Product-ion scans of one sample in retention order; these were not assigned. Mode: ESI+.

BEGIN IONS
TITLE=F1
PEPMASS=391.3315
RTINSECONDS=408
89.0567 40
98.0990 9
105.0675 10
107.0703 12
125.1234 13
133.0820 62
151.0920 10
163.0967 12
167.0417 17
177.0642 14
177.1016 15
185.0213 6
195.1138 100
196.1060 3
205.0825 3
208.9167 6
220.9973 9
223.0412 12
251.1956 12
261.0147 7
278.1551 8
280.9607 12
285.2806 27
311.2190 10
330.2682 7
347.2932 9
348.2921 6
389.1966 10
389.2285 8
END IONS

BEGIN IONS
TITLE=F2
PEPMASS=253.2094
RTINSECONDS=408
83.0888 11
95.0851 32
97.0950 20
111.1187 22
129.0990 24
133.0974 13
135.0902 9
139.1181 14
139.1434 14
140.0690 16
147.1315 11
153.1354 15
155.1137 11
161.0917 13
161.1372 19
164.9907 38
166.0997 13
175.1496 10
183.1436 21
191.1452 10
193.2005 9
195.9895 11
197.1665 16
206.1575 15
211.1793 11
217.1937 51
217.2246 21
218.2108 10
219.2010 13
230.0547 13
233.1769 10
235.1602 30
235.2049 100
236.2059 17
237.1896 12
237.2280 17
END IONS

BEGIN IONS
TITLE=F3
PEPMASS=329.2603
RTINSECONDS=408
93.0689 7
95.0825 13
97.0642 4
97.1001 5
103.0355 4
107.0817 7
108.0880 4
109.0959 14
111.0755 8
111.1121 8
118.0823 7
121.0952 6
123.1112 3
124.1109 4
135.1115 8
137.1192 12
139.1411 3
149.1258 6
163.1440 17
198.9959 3
199.1502 4
205.1167 4
219.2059 76
220.2058 11
223.1104 3
229.1237 3
237.2123 100
238.2147 22
247.1748 4
249.0963 4
255.2223 26
273.1740 4
311.2475 36
312.2534 5
313.2545 3
329.2592 31
END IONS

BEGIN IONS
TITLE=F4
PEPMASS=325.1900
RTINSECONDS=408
125.0890 2
139.1078 4
143.1072 5
151.1122 4
154.0381 5
155.0683 4
165.9699 4
177.1573 2
209.1030 4
252.1844 3
263.2238 4
277.2006 4
279.1703 3
285.2750 6
291.2670 4
293.0573 3
305.2206 7
306.2406 3
307.2459 3
322.7309 4
323.2327 8
325.1865 100
END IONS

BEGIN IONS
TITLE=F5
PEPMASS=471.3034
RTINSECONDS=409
133.0812 7
151.0833 3
177.1060 5
195.1184 26
391.3345 100
392.3373 30
393.3427 2
END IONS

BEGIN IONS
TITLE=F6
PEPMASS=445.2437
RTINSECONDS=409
95.0814 4
102.9546 4
116.0778 5
132.0977 5
159.0147 8
177.0266 20
179.0631 26
179.0937 4
180.0562 5
202.1145 5
202.9427 4
233.0297 4
233.0711 4
259.0218 34
259.9930 4
277.0206 8
287.0886 8
289.1063 4
315.0247 4
315.0574 11
315.0871 27
316.0809 11
333.0903 20
343.1201 6
343.1516 13
345.1437 5
345.1794 15
345.2243 4
371.1346 6
371.1677 7
389.1445 42
390.1197 5
390.1786 4
425.1316 4
441.1954 4
443.3190 100
END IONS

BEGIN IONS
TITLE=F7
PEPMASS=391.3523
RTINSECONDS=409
89.0485 11
95.0824 15
97.0564 8
97.0933 10
107.0796 10
127.0718 8
127.1463 14
133.0814 83
137.0959 8
163.1101 10
177.1082 33
183.1268 8
191.0900 9
193.1736 8
195.1168 100
196.1240 7
197.2229 13
219.2366 9
226.0303 8
238.0244 11
251.1245 13
274.1351 10
282.1896 9
285.2566 13
285.2886 9
288.0736 10
295.2548 11
296.1790 10
327.1355 15
329.2366 11
344.4192 9
346.2572 12
358.7290 22
372.2938 10
389.2078 8
389.2586 21
END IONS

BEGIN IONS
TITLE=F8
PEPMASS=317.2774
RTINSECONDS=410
81.0716 23
95.0814 42
109.0961 13
123.1084 11
124.1016 8
128.1026 12
133.0826 9
137.1370 6
149.0609 11
150.0625 23
165.1565 3
189.1595 10
191.1769 9
207.2163 3
211.1644 5
225.2170 71
226.2214 22
241.2011 4
243.2338 17
245.2127 9
247.2482 14
254.9961 3
257.1798 13
259.2066 7
275.1930 8
299.2540 100
300.2637 26
END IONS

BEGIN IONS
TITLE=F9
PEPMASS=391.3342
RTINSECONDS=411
89.0534 30
89.0639 33
91.0831 25
100.1327 23
107.0788 19
109.0630 18
111.1001 16
113.1389 20
133.0858 22
147.1193 18
149.0006 15
163.1183 18
175.1217 17
177.1337 18
195.0932 33
195.1313 100
197.2317 16
211.1022 19
218.1339 14
231.0134 25
247.2278 13
261.0551 13
265.1944 14
269.2004 9
280.0435 16
285.1767 9
307.0777 10
308.1728 25
324.1604 12
337.2175 9
348.3234 22
363.0027 9
371.1544 10
373.2765 15
389.2883 17
391.3298 74
END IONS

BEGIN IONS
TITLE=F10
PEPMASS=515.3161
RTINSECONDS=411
89.0557 6
107.0814 3
111.0845 3
117.0955 4
121.1053 3
126.1099 3
127.1517 3
133.0941 12
149.0759 4
163.0985 3
169.1341 3
177.1101 5
229.1603 3
229.1914 3
239.1545 25
240.1697 4
241.1199 3
263.1211 3
267.1615 3
284.0802 3
285.2955 6
333.1933 3
395.3181 3
399.2981 5
411.2631 4
411.3221 4
429.3361 3
435.3804 100
436.2996 6
436.3394 8
436.3923 15
437.3047 3
437.4138 3
441.2292 3
443.1700 3
513.3651 18
END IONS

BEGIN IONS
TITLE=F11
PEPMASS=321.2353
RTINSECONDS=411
99.0859 47
132.0904 48
133.1059 15
151.1117 36
161.0946 47
163.1194 89
165.1034 26
177.1284 77
178.1362 21
190.1456 33
229.1972 23
239.1804 31
257.1899 61
258.1592 32
259.1744 37
275.2113 100
279.8723 12
303.2289 20
303.3054 23
305.2577 28
319.2162 25
END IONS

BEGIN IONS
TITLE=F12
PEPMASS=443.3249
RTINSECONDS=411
95.0426 5
135.1053 4
141.0766 6
163.1053 7
179.0744 5
193.1441 6
213.1198 10
231.0322 4
233.0736 4
249.0645 7
255.0244 7
255.2253 9
259.0197 5
259.2625 5
277.0543 6
279.1263 4
287.1103 10
305.1211 7
315.1255 5
316.0929 5
328.2029 5
331.2461 5
333.1197 4
349.2610 5
381.3196 4
389.1855 8
421.2804 6
423.3578 6
425.2906 4
425.3238 8
426.4171 8
427.2331 5
440.4013 6
441.2451 10
441.2989 14
443.3260 100
END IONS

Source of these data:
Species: Homo sapiens
Instrument: maXis
Study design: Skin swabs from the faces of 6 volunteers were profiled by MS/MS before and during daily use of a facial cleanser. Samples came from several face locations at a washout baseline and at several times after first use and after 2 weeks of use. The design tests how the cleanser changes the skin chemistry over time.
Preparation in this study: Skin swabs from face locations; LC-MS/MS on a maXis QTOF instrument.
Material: facial skin swab
Time: day 1, 0 hours after first use
Treatment: Colgate facial cleanser
Study: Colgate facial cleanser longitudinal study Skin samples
